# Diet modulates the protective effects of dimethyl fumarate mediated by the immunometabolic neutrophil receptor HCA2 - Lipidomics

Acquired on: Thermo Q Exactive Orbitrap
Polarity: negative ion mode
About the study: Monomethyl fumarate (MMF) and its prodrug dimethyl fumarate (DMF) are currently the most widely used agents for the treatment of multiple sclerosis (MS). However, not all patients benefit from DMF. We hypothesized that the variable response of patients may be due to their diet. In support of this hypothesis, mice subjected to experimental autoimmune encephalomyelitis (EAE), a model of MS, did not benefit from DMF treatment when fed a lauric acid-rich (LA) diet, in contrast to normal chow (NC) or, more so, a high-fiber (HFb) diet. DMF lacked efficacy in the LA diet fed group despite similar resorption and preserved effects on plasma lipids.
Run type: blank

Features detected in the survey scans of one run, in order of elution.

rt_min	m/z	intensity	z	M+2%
35.16	837.752	1.4e4	-	-
35.18	742.874	2.6e4	-	-
35.18	840.791	2.0e4	-	-
35.18	564.937	2.0e4	-	-
35.18	707.824	1.9e4	-	-
35.20	731.835	2.1e4	-	-
35.20	1127.900	2.0e4	-	-
35.23	954.808	2.8e4	-	-
35.23	572.853	2.6e4	-	-
35.23	987.068	2.5e4	-	-
35.23	821.841	2.2e4	-	-
35.23	992.774	2.2e4	-	-
35.23	891.722	2.0e4	-	-
35.23	929.334	1.8e4	-	-
35.25	1217.777	2.7e4	-	-
35.25	453.904	2.7e4	-	-
35.25	923.824	2.3e4	-	-
35.25	656.716	2.1e4	-	-
35.25	516.796	2.1e4	-	-
35.25	744.493	2.0e4	-	-
35.25	646.941	1.8e4	-	-
35.25	1109.027	1.6e4	-	-
35.25	1084.811	1.6e4	-	-
35.25	633.824	1.5e4	-	-
35.27	1432.779	2.6e4	-	-
35.27	861.826	2.5e4	-	-
35.27	721.841	2.0e4	-	-
35.27	964.824	1.9e4	-	-
35.27	1305.110	1.9e4	-	-
35.27	650.869	1.6e4	-	-
35.29	1070.796	2.5e4	-	-
35.29	919.081	2.2e4	-	-
35.29	1202.782	2.1e4	-	-
35.29	695.402	1.9e4	-	-
35.29	718.856	1.9e4	-	-
35.29	604.872	1.8e4	-	-
35.29	458.002	1.7e4	-	-
35.29	978.333	1.7e4	-	-
35.31	634.889	2.4e4	-	-
35.31	1192.753	2.1e4	-	-
35.31	987.796	2.1e4	-	-
35.31	448.872	1.5e4	-	-
35.33	1182.722	2.5e4	-	-
35.33	691.452	2.3e4	-	-
35.33	297.153	1.9e4	-	-
35.33	796.931	1.5e4	-	-
35.33	964.743	1.4e4	-	-
35.35	719.483	2.6e4	-	-
35.35	760.780	2.4e4	-	-
35.35	1044.835	2.3e4	-	-
35.35	804.817	1.9e4	-	-
35.35	1073.814	1.7e4	-	-
35.35	1417.235	1.5e4	-	-
35.38	1269.772	2.7e4	-	-
35.38	855.835	2.1e4	-	-
35.38	604.919	1.8e4	-	-
35.38	435.894	1.8e4	-	-
35.38	1394.719	1.8e4	-	-
35.38	944.661	1.6e4	-	-
35.40	1109.896	2.6e4	-	-
35.40	1218.785	2.3e4	-	-
35.40	938.707	1.8e4	-	-
35.40	652.837	1.7e4	-	-
35.40	752.460	1.7e4	-	-
35.40	663.847	1.6e4	-	-
35.40	311.202	1.6e4	-	-
35.42	1340.747	2.6e4	-	-
35.42	669.368	2.2e4	-	-
35.42	682.857	2.0e4	-	-
35.42	908.779	1.9e4	-	-
35.42	1183.962	1.8e4	-	-
35.42	1092.782	1.8e4	-	-
35.42	1500.765	1.7e4	-	-
35.44	1051.776	2.7e4	-	-
35.44	1163.806	2.6e4	-	-
35.44	1421.737	2.3e4	-	-
35.44	715.849	2.3e4	-	-
35.44	940.792	2.2e4	-	-
35.44	565.800	2.1e4	-	-
35.44	439.889	1.8e4	-	-
35.46	845.588	2.4e4	-	-
35.46	818.833	2.3e4	-	-
35.46	1265.982	2.0e4	-	-
35.46	1462.709	1.7e4	-	-
35.46	944.855	1.7e4	-	-
35.46	367.907	1.4e4	-	-
35.49	1365.975	2.4e4	-	-
35.49	1285.759	2.3e4	-	-
35.49	976.765	2.1e4	-	-
35.49	650.776	1.9e4	-	-
35.49	410.812	1.9e4	-	-
35.49	614.870	1.7e4	-	-
35.49	480.954	1.7e4	-	-
35.49	704.896	1.7e4	-	-
35.49	724.907	1.6e4	-	-
35.49	633.788	1.5e4	-	-
35.51	1134.796	2.8e4	-	-
35.51	954.807	2.1e4	-	-
35.51	889.601	2.1e4	-	-
35.51	821.498	2.0e4	-	-
35.51	1095.817	1.9e4	-	-
35.51	672.907	1.8e4	-	-
35.54	469.781	2.2e4	-	-
35.54	750.845	2.0e4	-	-
35.54	788.811	1.9e4	-	-
35.54	437.115	1.8e4	-	-
35.54	1306.114	1.7e4	-	-
35.54	739.867	1.6e4	-	-
35.54	1112.819	1.5e4	-	-
35.54	783.105	1.4e4	-	-
35.56	1337.757	2.6e4	-	-
35.56	702.877	2.4e4	-	-
35.56	1060.760	2.2e4	-	-
35.56	430.066	2.1e4	-	-
35.56	502.780	2.1e4	-	-
35.56	633.823	1.9e4	-	-
35.56	1231.789	1.9e4	-	-
35.58	800.370	2.3e4	-	-
35.58	964.742	2.1e4	-	-
35.58	566.901	2.0e4	-	-
35.58	1059.796	1.9e4	-	-
35.58	553.804	1.7e4	-	-
35.58	699.480	1.5e4	-	-
35.60	1071.820	2.7e4	-	-
35.60	528.816	2.2e4	-	-
35.60	729.476	2.0e4	-	-
35.60	886.820	2.0e4	-	-
35.60	867.813	1.5e4	-	-
35.62	866.833	2.6e4	-	-
35.62	1044.834	2.2e4	-	-
35.62	1139.808	2.2e4	-	-
35.62	1202.780	2.1e4	-	-
35.62	763.491	1.9e4	-	-
35.62	1150.797	1.9e4	-	-
35.62	519.150	1.8e4	-	-
35.62	1608.706	1.8e4	-	-
35.62	1070.795	1.8e4	-	-
35.62	663.847	1.7e4	-	-
35.62	840.634	1.5e4	-	-
35.65	594.883	2.3e4	-	-
35.65	582.881	2.2e4	-	-
35.65	1005.825	2.1e4	-	-
35.65	1361.176	1.8e4	-	-
35.65	827.355	1.7e4	-	-
35.65	832.852	1.3e4	-	-
35.67	1554.737	2.6e4	-	-
35.67	652.836	1.8e4	-	-
35.67	685.866	1.7e4	-	-
35.67	439.889	1.7e4	-	-
35.69	672.860	2.1e4	-	-
35.69	701.776	2.0e4	-	-
35.69	873.619	1.9e4	-	-
35.69	808.836	1.8e4	-	-
35.71	1278.083	2.5e4	-	-
35.73	479.803	2.3e4	-	-
35.73	600.854	2.2e4	-	-
35.73	330.963	2.1e4	-	-
35.73	1305.110	2.0e4	-	-
35.73	808.880	1.9e4	-	-
35.73	766.377	1.8e4	-	-
35.73	383.982	1.6e4	-	-
35.75	1155.930	2.3e4	-	-
35.75	1218.782	2.2e4	-	-
35.75	896.836	2.0e4	-	-
35.77	673.449	2.3e4	-	-
35.77	1109.026	2.2e4	-	-
35.80	900.648	2.6e4	-	-
35.80	742.874	2.5e4	-	-
35.80	919.811	2.1e4	-	-
35.80	1250.711	1.9e4	-	-
35.80	674.886	1.9e4	-	-
35.82	707.823	2.5e4	-	-
35.82	1134.794	2.3e4	-	-
35.82	855.833	2.2e4	-	-
35.82	720.825	2.1e4	-	-
35.82	804.817	2.0e4	-	-
35.82	976.766	1.6e4	-	-
35.85	1183.961	2.5e4	1	-
35.85	1002.809	2.4e4	-	-
35.85	1211.994	2.2e4	-	-
35.85	662.382	2.0e4	-	-
35.85	565.800	1.9e4	3	-
35.85	1038.325	1.7e4	-	-
35.85	663.847	1.7e4	-	-
35.85	724.840	1.6e4	-	-
35.85	792.823	1.5e4	-	-
35.87	1139.807	2.7e4	-	-
35.87	656.716	2.4e4	-	-
35.87	740.894	2.2e4	-	-
35.87	1390.211	2.2e4	-	-
35.87	966.740	1.8e4	-	-
35.87	1182.721	1.8e4	-	-
35.89	1405.746	2.1e4	-	-
35.89	821.841	2.0e4	-	-
35.89	1223.024	1.7e4	-	-
35.92	1264.726	2.0e4	-	-
35.92	340.203	2.0e4	-	-
35.94	719.859	2.7e4	-	-
35.94	716.461	2.5e4	-	-
35.94	1163.804	2.1e4	-	-
